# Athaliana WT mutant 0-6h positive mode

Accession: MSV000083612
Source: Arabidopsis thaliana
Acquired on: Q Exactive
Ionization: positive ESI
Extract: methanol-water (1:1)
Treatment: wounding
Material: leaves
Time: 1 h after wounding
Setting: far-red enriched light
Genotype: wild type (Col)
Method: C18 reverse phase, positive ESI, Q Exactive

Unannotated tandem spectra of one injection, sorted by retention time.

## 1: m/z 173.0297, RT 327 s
60.9871 (8), 72.9377 (1), 78.9975 (10), 80.9931 (8), 90.9036 (8), 97.0079 (11), 99.0036 (46), 104.0089 (6), 122.0193 (100), 131.9296 (1), 131.9741 (2), 132.0036 (17), 145.0349 (2), 149.9401 (4), 150.0140 (89), 173.0299 (4)

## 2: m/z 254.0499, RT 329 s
56.9654 (3), 58.9984 (27), 77.0089 (18), 84.9602 (11), 101.0086 (6), 103.0243 (4), 117.0397 (4), 119.0190 (36), 127.0241 (4), 137.0293 (10), 145.0344 (87), 163.0449 (100), 168.0503 (6), 181.0555 (4), 186.0610 (7), 231.0346 (64), 249.0450 (7), 254.0503 (3)

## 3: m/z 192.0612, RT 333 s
56.9654 (3), 64.9278 (3), 68.9434 (2), 68.9827 (19), 82.0142 (15), 86.9931 (33), 100.0246 (45), 105.0035 (36), 105.0702 (2), 110.0088 (9), 118.0349 (9), 123.0138 (5), 123.9643 (5), 128.0193 (100), 146.0297 (17), 146.0600 (3), 151.0351 (5), 169.0345 (7)

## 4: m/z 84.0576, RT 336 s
56.0501 (21), 77.1128 (2), 82.1003 (2), 84.0561 (100)

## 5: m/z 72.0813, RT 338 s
53.0392 (1), 55.0548 (43), 56.0501 (1), 57.0579 (16), 72.0813 (100)

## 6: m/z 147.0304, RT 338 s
55.0548 (7), 56.0582 (8), 60.9871 (9), 61.0112 (4), 64.9278 (13), 65.0061 (3), 78.9975 (11), 83.0689 (3), 92.0579 (3), 97.0080 (21), 99.0036 (4), 102.0456 (3), 119.0686 (7), 122.0191 (5), 123.9644 (14), 124.0150 (100), 142.0253 (10), 147.0307 (6)

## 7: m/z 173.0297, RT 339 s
60.9870 (8), 72.9376 (1), 78.9975 (11), 80.9931 (7), 90.9036 (6), 97.0079 (16), 99.0036 (54), 104.0088 (5), 122.0193 (100), 126.9981 (1), 131.9296 (1), 132.0035 (17), 145.0350 (3), 149.9401 (3), 150.0140 (84), 173.0298 (4)

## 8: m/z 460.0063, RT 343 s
56.9654 (23), 98.9757 (100), 110.9755 (3), 116.9860 (48), 128.9859 (3), 134.9964 (12), 140.0016 (3), 158.9963 (12), 174.9736 (3), 177.0068 (8), 192.9841 (2), 228.0362 (7), 244.0313 (5), 253.0048 (4), 262.0416 (15), 280.0522 (2), 314.9507 (3), 332.9615 (20)

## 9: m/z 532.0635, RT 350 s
56.9654 (100), 84.9602 (12), 88.9373 (13), 98.9757 (29), 102.9528 (9), 116.9861 (12), 118.9475 (13), 120.9631 (5), 212.0956 (5), 224.0415 (5), 240.0726 (7), 242.0519 (10), 258.0832 (58), 276.0938 (14), 290.0541 (5), 300.0936 (8), 316.0885 (73), 334.0990 (24)

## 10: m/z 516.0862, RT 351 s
131.0189 (9), 180.0867 (22), 194.1024 (35), 196.1181 (51), 216.1441 (13), 240.1024 (28), 242.1056 (65), 256.0796 (19), 260.1161 (90), 274.0778 (16), 274.0903 (66), 276.1111 (15), 292.0880 (100), 300.1109 (57), 312.1109 (22), 316.0885 (11), 318.1214 (28), 436.1429 (42)

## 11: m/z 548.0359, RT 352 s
55.9350 (19), 72.9376 (19), 88.9147 (30), 113.9638 (13), 120.9406 (10), 128.9509 (10), 168.9072 (11), 172.0054 (10), 210.0572 (10), 216.0422 (16), 224.0186 (41), 226.0343 (29), 242.0293 (30), 244.0447 (13), 274.0551 (56), 288.0169 (100), 290.0325 (24), 306.0271 (56)

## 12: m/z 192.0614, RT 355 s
64.9278 (3), 68.9433 (2), 68.9527 (3), 68.9827 (21), 82.0143 (15), 86.9932 (30), 100.0247 (46), 105.0035 (34), 105.0701 (3), 110.0090 (11), 118.0350 (13), 123.0140 (5), 123.9644 (5), 128.0193 (100), 146.0297 (21), 151.0351 (8), 169.0344 (6), 177.0611 (2)

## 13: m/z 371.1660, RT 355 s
56.9654 (10), 80.0278 (3), 88.0868 (4), 116.1571 (3), 192.9809 (5), 203.1676 (3), 210.9909 (8), 267.1711 (4), 271.1146 (22), 271.8484 (3), 273.1120 (4), 299.1097 (70), 303.2590 (5), 371.1672 (100)

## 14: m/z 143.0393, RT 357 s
55.0548 (5), 60.9582 (13), 60.9870 (21), 71.0496 (4), 72.0814 (4), 77.0803 (5), 78.9976 (39), 97.0079 (80), 97.0286 (15), 102.0131 (4), 102.0221 (4), 102.9599 (4), 117.9170 (4), 120.0236 (100), 125.0234 (16), 130.9959 (5), 137.8864 (4), 138.0340 (7)

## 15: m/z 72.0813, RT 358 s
53.0392 (2), 55.0548 (42), 56.0501 (1), 57.0579 (14), 72.0813 (100)

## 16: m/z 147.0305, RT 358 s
55.0549 (4), 56.0582 (7), 60.9871 (11), 61.0113 (4), 64.9278 (15), 65.0061 (3), 78.9975 (12), 83.0690 (4), 88.0301 (2), 97.0079 (21), 99.0037 (3), 99.0636 (2), 102.0455 (2), 122.0193 (4), 123.9644 (15), 124.0150 (100), 142.0253 (12), 147.0307 (8)

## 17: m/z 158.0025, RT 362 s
56.9654 (15), 57.0705 (2), 60.9870 (5), 67.0548 (3), 69.0703 (2), 70.0656 (7), 74.0241 (2), 78.9975 (35), 97.0079 (100), 106.9921 (25), 112.0758 (3), 113.0598 (2), 115.0466 (4), 120.0237 (3), 125.0025 (80), 130.0078 (3), 143.0727 (5), 148.0182 (5)

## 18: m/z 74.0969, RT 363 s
56.0501 (12), 57.0341 (4), 57.0705 (3), 58.0658 (1), 59.0736 (1), 64.9758 (1), 66.0600 (1), 74.0970 (100)

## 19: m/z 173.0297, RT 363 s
60.9871 (8), 72.9377 (1), 78.9975 (9), 80.9932 (10), 90.9036 (5), 97.0079 (10), 99.0036 (46), 104.0089 (7), 122.0193 (100), 126.9983 (1), 131.9741 (2), 132.0036 (17), 133.0522 (5), 145.0351 (3), 146.0599 (1), 149.9402 (3), 150.0141 (91), 173.0299 (4)

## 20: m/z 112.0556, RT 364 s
55.8998 (3), 56.9655 (6), 58.9614 (5), 59.9309 (5), 67.0549 (4), 70.0406 (4), 70.0657 (24), 70.9424 (6), 79.9971 (6), 80.0349 (16), 82.0144 (4), 84.0449 (3), 84.0813 (3), 86.9416 (4), 89.0024 (100), 89.0401 (20), 98.0076 (23), 100.0247 (17)

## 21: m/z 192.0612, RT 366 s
68.9827 (13), 82.0143 (8), 86.9931 (25), 100.0246 (32), 105.0035 (26), 110.0089 (7), 118.0350 (9), 118.0652 (4), 123.0140 (4), 123.9643 (5), 128.0193 (81), 128.0495 (19), 132.0443 (7), 146.0296 (13), 146.0599 (100), 151.0351 (7), 169.0345 (3), 174.0549 (3)

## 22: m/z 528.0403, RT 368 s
56.9654 (17), 97.9375 (7), 98.9757 (45), 103.0545 (3), 116.9860 (18), 130.0651 (100), 134.9965 (6), 158.9963 (4), 177.0069 (3), 213.0331 (4), 231.0438 (4), 289.0490 (4), 305.0260 (6), 316.9842 (4), 324.9616 (3), 332.9613 (9), 342.9723 (24), 360.9827 (3)

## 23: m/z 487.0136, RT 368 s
56.9654 (13), 97.9375 (6), 98.9757 (32), 103.0545 (3), 115.9478 (2), 116.9861 (15), 130.0652 (100), 134.9964 (4), 158.9964 (4), 177.0070 (2), 213.0331 (3), 219.0175 (2), 231.0438 (4), 289.0490 (3), 305.0258 (3), 324.9615 (3), 332.9615 (7), 342.9724 (16)

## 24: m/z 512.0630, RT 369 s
101.0087 (10), 116.9857 (6), 119.0191 (11), 130.0652 (100), 131.0190 (2), 134.9960 (5), 143.0189 (12), 155.0189 (3), 158.9960 (9), 161.0294 (7), 188.0554 (4), 203.0397 (3), 206.0659 (3), 216.1870 (2), 221.0505 (4), 230.0658 (4), 301.0072 (3), 316.9842 (7)

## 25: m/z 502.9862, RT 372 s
72.9378 (6), 90.9482 (4), 103.0547 (4), 130.0652 (100), 132.9582 (10), 137.0596 (10), 144.9583 (8), 148.9352 (10), 155.0603 (8), 156.0683 (7), 158.9740 (5), 162.9688 (3), 190.9459 (4), 201.9946 (10), 233.9671 (6), 234.9899 (7), 250.9667 (3), 251.1060 (4)

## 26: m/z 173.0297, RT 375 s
60.9871 (8), 78.9975 (9), 80.9931 (7), 90.9037 (3), 97.0079 (12), 99.0036 (50), 104.0089 (5), 122.0193 (100), 126.9982 (1), 129.0573 (5), 132.0036 (16), 145.0350 (3), 146.0182 (1), 149.9402 (2), 150.0141 (76), 156.0681 (2), 161.0468 (2), 173.0294 (19)

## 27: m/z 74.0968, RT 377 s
56.0501 (12), 57.0341 (3), 57.0705 (3), 58.0658 (1), 59.0736 (1), 66.9240 (1), 69.0959 (1), 71.0229 (1), 74.0970 (100)

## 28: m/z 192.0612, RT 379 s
56.9654 (2), 64.9278 (1), 65.0392 (1), 68.9526 (4), 68.9827 (19), 82.0143 (15), 86.9932 (28), 100.0247 (40), 105.0036 (30), 110.0089 (10), 118.0350 (9), 123.0139 (3), 123.9643 (5), 128.0193 (100), 146.0297 (17), 151.0352 (6), 164.0464 (1), 169.0347 (2)

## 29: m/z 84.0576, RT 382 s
56.0501 (13), 67.0296 (2), 78.0837 (1), 81.1130 (1), 84.0561 (100)

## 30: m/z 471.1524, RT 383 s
56.9654 (38), 98.9757 (100), 110.9756 (8), 116.9860 (57), 128.9858 (8), 134.9965 (18), 147.0439 (5), 158.9965 (7), 177.0069 (5), 219.0174 (6), 263.0951 (16), 281.0327 (8), 281.1058 (8), 305.1052 (30), 323.1159 (76), 346.1325 (8), 365.1264 (21), 425.1479 (46)

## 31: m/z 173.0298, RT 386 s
60.9871 (9), 78.9976 (10), 80.9932 (10), 90.9036 (5), 97.0079 (12), 99.0036 (49), 104.0088 (5), 122.0193 (100), 126.9982 (1), 131.9300 (1), 131.9743 (1), 132.0036 (18), 145.0351 (2), 149.9402 (2), 150.0141 (86), 173.0299 (5)

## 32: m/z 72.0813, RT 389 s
53.0392 (1), 55.0549 (46), 56.0502 (1), 57.0579 (16), 72.0813 (100)

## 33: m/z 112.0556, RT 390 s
56.9655 (6), 58.9614 (5), 59.9309 (5), 67.0549 (5), 68.0500 (4), 70.0657 (25), 70.9424 (7), 79.9972 (6), 80.0348 (26), 84.0560 (3), 84.0812 (4), 88.9528 (4), 89.0024 (100), 89.0401 (30), 98.0076 (28), 100.0247 (15), 100.9571 (5), 112.0587 (4)

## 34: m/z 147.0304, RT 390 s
55.0549 (3), 56.0582 (5), 60.9871 (9), 61.0112 (3), 64.9278 (16), 65.0061 (2), 78.9975 (11), 83.0689 (2), 88.0300 (2), 91.0546 (2), 97.0079 (22), 99.0037 (4), 102.0456 (1), 122.0192 (5), 123.9644 (19), 124.0150 (100), 142.0254 (12), 147.0307 (8)

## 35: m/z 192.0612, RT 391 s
56.9654 (2), 64.9279 (2), 68.9827 (17), 82.0143 (12), 86.9931 (30), 100.0246 (38), 105.0035 (32), 110.0088 (9), 117.9663 (2), 118.0350 (12), 123.0138 (4), 123.0405 (2), 123.9644 (5), 128.0193 (100), 146.0296 (15), 151.0350 (9), 169.0343 (2), 174.0551 (2)

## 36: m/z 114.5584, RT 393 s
62.0244 (24), 63.9735 (2), 67.0297 (7), 71.0297 (100), 72.0451 (2), 72.0814 (2), 79.0548 (2), 80.0348 (4), 82.0142 (4), 100.0248 (4), 101.0198 (2)

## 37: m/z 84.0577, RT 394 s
50.9777 (1), 52.0212 (1), 55.0768 (1), 56.0501 (20), 84.0561 (100)

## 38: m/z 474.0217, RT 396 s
56.9654 (26), 98.9757 (100), 110.9754 (2), 116.9860 (42), 134.9964 (12), 140.0018 (2), 158.9965 (8), 174.9735 (2), 177.0069 (7), 218.0515 (2), 219.0177 (2), 242.0518 (6), 253.0049 (4), 258.0464 (7), 276.0572 (25), 299.0731 (2), 314.9507 (2), 332.9615 (24)

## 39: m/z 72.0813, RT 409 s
53.0393 (1), 55.0549 (43), 56.0502 (1), 57.0580 (17), 72.0814 (100)

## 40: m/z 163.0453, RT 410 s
55.0549 (3), 57.0705 (5), 60.9871 (3), 78.9976 (2), 80.9456 (1), 89.0602 (3), 92.0261 (6), 97.0080 (4), 103.0546 (2), 105.0701 (1), 116.9664 (2), 120.0207 (8), 122.0193 (9), 135.0441 (3), 138.0341 (10), 139.9821 (2), 140.0297 (100), 163.0457 (35)

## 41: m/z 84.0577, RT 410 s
56.0501 (22), 84.0561 (100)

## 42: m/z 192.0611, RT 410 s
56.9654 (3), 60.9583 (4), 64.9279 (3), 68.9527 (3), 68.9827 (20), 69.0705 (3), 82.0143 (12), 86.9932 (31), 100.0247 (40), 105.0035 (35), 110.0089 (11), 118.0351 (11), 123.9643 (6), 128.0193 (100), 140.0296 (10), 146.0297 (16), 151.0350 (8), 169.0342 (3)

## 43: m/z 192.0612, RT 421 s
56.9655 (2), 64.9278 (2), 68.9527 (3), 68.9827 (16), 82.0143 (11), 86.9932 (30), 100.0247 (38), 105.0036 (33), 105.0702 (2), 110.0089 (9), 118.0351 (11), 123.0140 (4), 123.0405 (2), 123.9644 (4), 128.0194 (100), 146.0297 (14), 151.0351 (10), 169.0345 (3)

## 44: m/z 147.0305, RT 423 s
55.0549 (4), 56.0583 (4), 60.9871 (12), 61.0113 (2), 64.9279 (20), 65.0062 (2), 78.9975 (10), 83.0690 (2), 91.0547 (3), 97.0080 (17), 99.0036 (3), 102.0456 (2), 105.9540 (3), 122.0194 (5), 123.9645 (21), 124.0150 (100), 142.0255 (11), 147.0308 (9)

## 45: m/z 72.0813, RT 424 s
53.0392 (1), 55.0549 (44), 56.0501 (1), 57.0580 (15), 72.0813 (100)

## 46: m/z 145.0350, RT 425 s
60.9871 (17), 62.9297 (14), 75.0266 (2), 78.9975 (19), 80.9933 (2), 93.0370 (2), 97.0080 (19), 99.0035 (2), 103.9559 (1), 104.0088 (3), 120.0237 (2), 121.9662 (20), 122.0193 (100), 140.0295 (1), 145.0349 (3)

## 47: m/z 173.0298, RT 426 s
60.9871 (11), 78.9975 (9), 80.9932 (11), 90.9036 (4), 97.0079 (9), 99.0036 (45), 104.0089 (6), 122.0193 (100), 126.9983 (1), 131.9298 (1), 132.0036 (20), 145.0350 (3), 149.9402 (2), 150.0141 (84), 173.0299 (5)

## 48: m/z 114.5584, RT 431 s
62.0244 (19), 67.0296 (6), 68.8944 (2), 69.0704 (5), 71.0297 (100), 72.0812 (2), 79.0546 (2), 80.0349 (6), 82.0142 (2), 96.0815 (2), 100.0247 (4), 101.0200 (2), 105.9257 (2)

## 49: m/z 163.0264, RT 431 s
56.9654 (23), 57.0706 (3), 62.9905 (5), 78.9975 (3), 90.0065 (6), 97.0080 (4), 97.9376 (6), 99.0118 (17), 102.9528 (5), 116.9663 (3), 119.9189 (3), 120.9632 (4), 122.0004 (5), 122.0193 (7), 131.0056 (15), 138.0340 (8), 140.0297 (100), 157.9946 (3)

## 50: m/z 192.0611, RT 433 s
56.9655 (2), 64.9279 (2), 68.9527 (3), 68.9827 (18), 82.0143 (13), 86.9932 (36), 98.9755 (2), 100.0247 (44), 105.0035 (34), 110.0089 (10), 118.0350 (10), 119.0074 (5), 123.0139 (3), 123.0406 (2), 123.9644 (5), 128.0193 (100), 146.0297 (18), 151.0351 (9)

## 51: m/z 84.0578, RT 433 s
56.0501 (21), 61.0070 (2), 67.0297 (2), 84.0561 (100)

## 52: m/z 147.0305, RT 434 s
55.0549 (3), 56.0582 (4), 60.9871 (9), 61.0112 (2), 64.9278 (19), 78.9975 (12), 91.0546 (2), 97.0079 (18), 99.0036 (3), 99.0637 (2), 105.0701 (2), 105.9541 (2), 119.0858 (2), 122.0194 (5), 123.9644 (19), 124.0150 (100), 142.0253 (10), 147.0308 (9)

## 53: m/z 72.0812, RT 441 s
53.0392 (1), 55.0549 (44), 56.0501 (1), 57.0579 (15), 72.0813 (100)

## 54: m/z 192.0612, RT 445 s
56.9654 (2), 64.9278 (3), 68.9527 (4), 68.9827 (19), 82.0142 (13), 86.9932 (27), 100.0247 (40), 105.0035 (33), 110.0089 (11), 118.0351 (14), 123.0139 (4), 123.0406 (2), 123.9645 (4), 128.0193 (100), 140.0298 (1), 146.0297 (17), 151.0350 (12), 169.0347 (2)

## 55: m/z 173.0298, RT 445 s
60.9871 (15), 67.0548 (2), 78.9976 (11), 80.9932 (13), 90.9037 (4), 97.0080 (9), 99.0036 (49), 104.0089 (7), 122.0193 (100), 126.9982 (1), 131.9297 (1), 132.0036 (20), 145.0350 (3), 149.9402 (2), 150.0141 (89), 173.0300 (5)

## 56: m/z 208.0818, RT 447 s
56.9654 (6), 71.9524 (1), 84.9602 (100), 102.9705 (15), 120.9809 (3), 125.9863 (8), 143.9967 (14), 162.0072 (1), 167.0127 (2), 174.9847 (3), 184.9691 (2)

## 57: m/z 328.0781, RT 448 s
67.8847 (4), 71.9690 (4), 84.9602 (5), 111.8450 (5), 115.0556 (4), 141.9108 (4), 150.0628 (5), 158.0021 (4), 165.8685 (5), 199.0212 (23), 207.7959 (4), 218.0418 (10), 248.9104 (9), 263.9049 (19), 286.8905 (6), 295.9074 (5), 328.0786 (100)

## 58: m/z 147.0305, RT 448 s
55.0549 (3), 56.0582 (4), 60.9871 (10), 61.0112 (2), 64.9279 (20), 78.9976 (12), 91.0546 (3), 97.0080 (19), 99.0036 (3), 99.0638 (1), 102.0457 (1), 105.9541 (2), 119.0858 (1), 122.0194 (5), 123.9645 (21), 124.0150 (100), 142.0254 (11), 147.0308 (9)

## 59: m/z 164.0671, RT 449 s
58.9985 (1), 62.9905 (1), 77.0061 (2), 82.0143 (14), 91.0546 (2), 100.0247 (100), 105.0370 (6), 118.0350 (43), 123.0403 (11), 136.0454 (3), 136.0756 (2), 140.0297 (3), 141.0330 (3), 141.0507 (8), 159.0614 (2), 164.0704 (1)

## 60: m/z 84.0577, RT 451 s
56.0501 (21), 67.0297 (2), 84.0561 (100)

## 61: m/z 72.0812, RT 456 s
53.0392 (1), 55.0549 (43), 56.0501 (1), 57.0579 (14), 72.0813 (100)

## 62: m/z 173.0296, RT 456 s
56.9655 (2), 60.9871 (10), 67.0548 (1), 78.9975 (9), 80.9931 (8), 89.0389 (1), 91.0546 (1), 97.0079 (12), 99.0036 (49), 104.0089 (5), 122.0193 (100), 126.9984 (1), 131.0855 (2), 132.0036 (17), 143.0855 (1), 145.0350 (5), 150.0141 (77), 173.0299 (8)

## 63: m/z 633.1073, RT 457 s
164.0619 (6), 165.0697 (16), 192.0565 (15), 193.0646 (7), 220.0516 (11), 221.0591 (11), 248.0462 (19), 249.0541 (10), 251.0335 (10), 266.0566 (6), 276.0409 (11), 277.0492 (9), 280.0362 (10), 294.0515 (11), 305.0439 (6), 322.0461 (6), 337.0699 (100), 365.0649 (8)

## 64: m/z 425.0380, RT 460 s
56.9654 (43), 91.0546 (8), 189.9935 (8), 203.9728 (61), 205.0169 (28), 208.0040 (30), 216.8762 (11), 221.9833 (44), 223.0274 (33), 255.0536 (18), 263.0219 (9), 266.0093 (8), 269.0325 (7), 281.0328 (100), 299.0435 (91), 304.0489 (11), 322.0594 (6), 335.0428 (5)

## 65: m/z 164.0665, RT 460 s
58.9985 (2), 65.0392 (2), 82.0142 (13), 91.0546 (5), 93.0703 (2), 95.0493 (3), 100.0247 (100), 105.0370 (7), 108.0810 (2), 118.0350 (37), 123.0404 (13), 136.0452 (3), 136.0756 (30), 140.0297 (2), 141.0330 (3), 141.0506 (6), 149.0231 (6), 164.0704 (10)

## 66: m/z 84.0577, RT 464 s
56.0501 (25), 61.9700 (1), 67.0297 (2), 84.0561 (100)

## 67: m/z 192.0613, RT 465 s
56.9654 (2), 68.9527 (3), 68.9827 (17), 82.0142 (12), 86.9932 (29), 100.0247 (43), 105.0035 (31), 110.0088 (10), 118.0350 (11), 123.0139 (3), 123.0404 (3), 123.9645 (4), 127.9137 (1), 128.0193 (100), 140.0298 (1), 146.0296 (14), 151.0351 (13), 169.0344 (3)

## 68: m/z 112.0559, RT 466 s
56.9654 (7), 58.9614 (5), 59.9085 (3), 59.9308 (4), 67.0193 (3), 69.0453 (5), 70.0657 (26), 70.9423 (5), 77.0173 (3), 79.0183 (4), 80.0348 (36), 84.0813 (4), 89.0024 (100), 89.0400 (34), 98.0076 (22), 100.0246 (27), 101.0105 (4), 112.0589 (5)

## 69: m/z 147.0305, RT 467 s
55.0549 (2), 56.0582 (2), 60.9871 (13), 61.0112 (2), 64.9278 (18), 65.0062 (1), 78.9975 (10), 83.0689 (1), 91.0546 (3), 97.0079 (16), 99.0036 (3), 105.9542 (1), 106.0046 (1), 122.0193 (4), 123.9644 (19), 124.0150 (100), 142.0254 (10), 147.0308 (9)

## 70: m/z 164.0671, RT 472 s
58.9985 (1), 82.0142 (13), 100.0247 (100), 105.0371 (3), 118.0350 (38), 123.0404 (10), 136.0453 (3), 140.0296 (3), 141.0329 (2), 141.0507 (7), 159.0615 (1), 164.0705 (1)

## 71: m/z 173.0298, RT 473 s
60.9871 (11), 78.9975 (8), 80.9932 (13), 88.0142 (1), 90.9036 (4), 97.0080 (8), 99.0036 (44), 104.0089 (7), 108.9879 (1), 120.0236 (1), 122.0193 (100), 126.9984 (1), 131.9297 (1), 132.0035 (21), 145.0350 (4), 149.9401 (2), 150.0141 (91), 173.0300 (5)

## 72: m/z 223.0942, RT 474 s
55.0549 (3), 56.9654 (1), 71.9908 (6), 107.0493 (1), 114.0374 (11), 140.9592 (2), 149.0233 (1), 156.9741 (2), 158.9698 (13), 162.0310 (2), 174.9847 (10), 176.9804 (100), 178.0351 (3), 181.9856 (4), 190.0259 (1), 191.0337 (1), 194.9909 (14), 199.9963 (39)

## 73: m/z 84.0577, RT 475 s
56.0501 (26), 63.9393 (1), 84.0561 (100)

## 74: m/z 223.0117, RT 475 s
55.0549 (6), 56.9653 (2), 71.9908 (13), 79.0546 (1), 114.0374 (22), 119.0526 (2), 140.9593 (2), 156.9744 (2), 158.9699 (14), 174.9848 (8), 176.9804 (100), 178.0352 (6), 181.9858 (3), 191.0337 (1), 194.9909 (12), 199.9963 (35), 220.2680 (1), 223.0124 (1)
